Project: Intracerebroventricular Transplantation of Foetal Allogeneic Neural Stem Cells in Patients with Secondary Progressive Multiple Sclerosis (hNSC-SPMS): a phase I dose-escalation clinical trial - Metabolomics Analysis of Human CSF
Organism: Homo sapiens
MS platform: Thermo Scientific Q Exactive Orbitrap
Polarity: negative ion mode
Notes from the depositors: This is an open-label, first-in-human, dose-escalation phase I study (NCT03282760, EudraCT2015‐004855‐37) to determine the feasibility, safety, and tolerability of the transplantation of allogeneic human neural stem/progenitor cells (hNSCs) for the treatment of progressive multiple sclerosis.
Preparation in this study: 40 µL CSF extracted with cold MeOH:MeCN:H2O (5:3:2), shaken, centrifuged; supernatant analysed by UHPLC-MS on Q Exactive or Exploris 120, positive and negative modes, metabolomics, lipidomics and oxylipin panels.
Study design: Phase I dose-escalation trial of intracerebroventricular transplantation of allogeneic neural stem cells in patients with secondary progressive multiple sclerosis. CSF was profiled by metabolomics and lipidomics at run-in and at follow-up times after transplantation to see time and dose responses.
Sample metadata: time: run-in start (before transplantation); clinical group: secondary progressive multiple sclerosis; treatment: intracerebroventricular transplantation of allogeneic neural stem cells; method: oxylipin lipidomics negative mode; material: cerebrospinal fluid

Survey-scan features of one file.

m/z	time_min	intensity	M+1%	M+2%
249.113	3.13	5.8e4	-	-
257.176	3.13	4.6e4	-	-
241.217	3.13	3.7e4	-	-
137.026	3.13	3.5e4	-	-
283.228	3.13	3.3e4	-	-
447.083	3.13	3.3e4	-	-
172.097	3.13	2.8e4	-	-
243.197	3.13	2.6e4	-	-
419.051	3.13	2.6e4	-	-
575.108	3.13	2.2e4	-	-
225.149	3.13	2.0e4	-	-
176.962	3.13	2.0e4	-	-
173.118	3.14	1.2e5	-	-
271.228	3.14	8.2e4	-	-
719.150	3.14	5.7e4	63	-
789.146	3.14	5.6e4	61	46
241.145	3.14	4.6e4	-	-
197.118	3.14	3.3e4	-	-
683.174	3.14	3.1e4	66	55
253.217	3.14	2.9e4	-	-
182.118	3.14	2.8e4	-	-
299.259	3.14	2.8e4	-	-
168.835	3.14	2.2e4	-	-
267.197	3.14	2.1e4	-	-
323.221	3.14	2.1e4	-	-
209.067	3.15	6.4e4	-	-
405.265	3.15	3.9e4	-	-
372.066	3.15	2.9e4	-	-
218.119	3.15	2.7e4	-	-
239.445	3.15	2.2e4	-	-
289.106	3.15	3.9e4	-	-
223.375	3.15	2.7e4	-	-
252.107	3.15	2.2e4	-	-
377.022	3.15	2.2e4	-	-
317.072	3.15	2.0e4	-	-
118.926	3.16	5.6e4	-	-
358.014	3.16	2.2e4	-	-
194.049	3.16	2.1e4	-	-
187.097	3.16	1.8e5	-	-
112.998	3.16	4.3e4	-	-
137.023	3.16	3.4e4	-	-
239.949	3.16	2.9e4	-	-
156.066	3.16	2.1e4	-	-
227.129	3.17	6.1e4	-	-
168.102	3.17	5.7e4	-	-
158.081	3.17	3.3e4	-	-
141.091	3.17	2.6e4	-	-
125.096	3.17	2.6e4	-	-
311.223	3.17	2.0e4	-	-
215.165	3.18	7.7e4	-	-
127.075	3.18	2.8e4	-	-
259.119	3.18	2.0e4	-	-
297.244	3.19	1.2e5	-	-
170.832	3.19	3.4e4	-	-
185.042	3.19	2.0e4	-	-
223.134	3.20	2.5e5	13	-
269.176	3.20	2.8e4	-	-
315.181	3.22	9.0e4	20	-
321.132	3.22	2.3e4	-	-
209.154	3.22	1.4e5	16	-
253.145	3.22	8.6e4	-	-
197.081	3.23	2.2e4	-	-
271.192	3.24	3.6e4	-	-
212.129	3.25	2.2e4	-	-
301.024	3.26	5.7e4	-	-
427.033	3.26	4.3e4	-	-
227.165	3.27	1.4e5	17	-
193.086	3.27	1.1e5	-	-
300.026	3.27	6.2e4	-	-
359.022	3.27	6.1e4	-	-
403.946	3.27	2.2e5	27	43
301.041	3.27	1.1e5	-	-
413.975	3.27	1.1e5	21	-
292.015	3.27	8.2e4	-	-
370.978	3.27	6.6e4	-	-
684.036	3.27	6.4e4	63	-
255.055	3.27	5.6e4	-	-
399.010	3.27	4.3e4	-	-
383.033	3.27	3.5e4	-	-
171.019	3.27	3.3e4	-	-
280.989	3.27	3.0e4	-	-
296.517	3.27	2.8e4	-	-
113.060	3.27	2.6e4	-	-
186.113	3.27	2.4e4	-	-
300.043	3.28	2.7e5	11	-
316.057	3.28	2.2e5	-	-
357.015	3.28	1.3e5	31	-
686.013	3.28	1.3e5	64	44
301.006	3.28	1.1e5	-	-
272.993	3.28	1.1e5	-	-
227.986	3.28	9.3e4	-	-
434.991	3.28	9.0e4	40	-
527.021	3.28	8.3e4	46	-
371.975	3.28	7.1e4	-	-
245.997	3.28	7.0e4	-	-
400.989	3.28	5.8e4	-	-
436.971	3.28	5.2e4	-	-
507.031	3.28	4.8e4	-	-
453.013	3.28	4.2e4	-	-
393.053	3.28	4.1e4	-	-
559.997	3.28	4.0e4	-	-
282.995	3.28	4.0e4	-	-
405.089	3.28	3.9e4	-	-
416.962	3.28	3.8e4	-	-
377.004	3.28	3.8e4	-	-
359.002	3.28	3.0e4	-	-
226.029	3.28	2.9e4	-	-
104.953	3.28	2.5e4	-	-
385.024	3.29	2.7e5	22	16
320.033	3.29	2.6e5	-	-
287.045	3.29	1.6e5	-	-
375.025	3.29	1.5e5	25	17
208.975	3.29	1.1e5	-	-
454.982	3.29	9.8e4	-	-
154.946	3.29	9.4e4	-	-
419.961	3.29	8.6e4	-	-
321.030	3.29	8.2e4	-	-
418.962	3.29	8.1e4	-	-
561.976	3.29	8.1e4	26	-
421.085	3.29	7.6e4	-	-
461.960	3.29	7.2e4	-	-
240.064	3.29	6.0e4	-	-
420.958	3.29	5.9e4	-	-
364.932	3.29	5.8e4	-	-
228.983	3.29	5.4e4	-	-
385.012	3.29	5.0e4	-	-
397.003	3.29	4.5e4	-	-
431.031	3.29	4.4e4	-	-
246.994	3.29	4.4e4	-	-
293.013	3.29	4.3e4	-	-
463.957	3.29	4.0e4	-	-
215.004	3.29	3.6e4	-	-
359.085	3.29	3.5e4	-	-
408.933	3.29	3.4e4	-	-
368.977	3.29	3.2e4	-	-
409.932	3.29	3.1e4	-	-
210.955	3.29	2.8e4	-	-
487.949	3.29	2.8e4	-	-
228.966	3.29	2.7e4	-	-
446.995	3.29	2.7e4	-	-
415.014	3.29	2.7e4	-	-
345.032	3.29	2.5e4	-	-
155.107	3.29	2.5e4	-	-
330.237	3.29	2.3e4	-	-
297.583	3.29	5.2e4	-	-
317.627	3.29	5.2e4	-	-
180.923	3.29	2.5e4	-	-
179.071	3.30	2.2e4	-	-
261.099	3.31	2.7e4	-	-
177.091	3.32	3.1e4	-	-
170.832	3.32	2.6e4	-	-
285.207	3.34	3.6e4	-	-
125.872	3.34	2.0e4	-	-
154.098	3.37	2.5e4	-	-
329.234	3.38	1.8e5	-	-
146.922	3.38	8.4e4	-	-
218.982	3.38	2.6e5	-	-
530.043	3.38	1.3e5	-	-
159.975	3.38	8.0e4	-	-
150.008	3.39	2.8e5	-	-
223.680	3.39	2.6e5	-	-
381.967	3.39	1.9e5	-	-
225.757	3.39	1.8e5	-	-
375.024	3.39	1.7e5	-	-
150.988	3.39	1.3e5	-	-
384.950	3.39	1.2e5	-	-
224.672	3.39	2.5e5	-	-
357.014	3.39	2.1e5	-	-
463.234	3.39	2.0e5	-	-
166.043	3.39	1.8e5	-	-
114.933	3.39	1.4e5	-	-
158.978	3.39	1.4e5	-	-
138.055	3.39	8.0e4	-	-
243.035	3.40	3.2e5	-	-
225.378	3.40	3.0e5	-	-
221.049	3.40	2.5e5	-	-
351.034	3.40	2.0e5	-	-
277.034	3.40	1.9e5	-	-
284.085	3.40	1.8e5	-	-
203.059	3.40	1.7e5	-	-
285.082	3.40	1.5e5	-	-
600.026	3.40	1.4e5	-	-
223.677	3.41	3.2e5	-	-
411.239	3.41	1.8e5	-	-
239.669	3.41	1.4e5	-	-
143.070	3.41	1.1e5	-	-
505.980	3.41	1.1e5	-	-
287.061	3.41	1.1e5	-	-
131.034	3.41	1.4e5	-	-
307.035	3.42	2.8e5	-	-
126.055	3.42	1.6e5	-	-
382.003	3.42	1.1e5	-	-
353.013	3.42	9.0e4	-	-
213.149	3.42	2.0e5	-	-
521.082	3.42	9.4e4	-	-
123.901	3.42	6.8e4	-	-
373.953	3.43	1.9e5	-	-
465.110	3.43	8.5e4	-	-
215.009	3.43	7.0e4	-	-
151.050	3.43	6.5e4	-	-
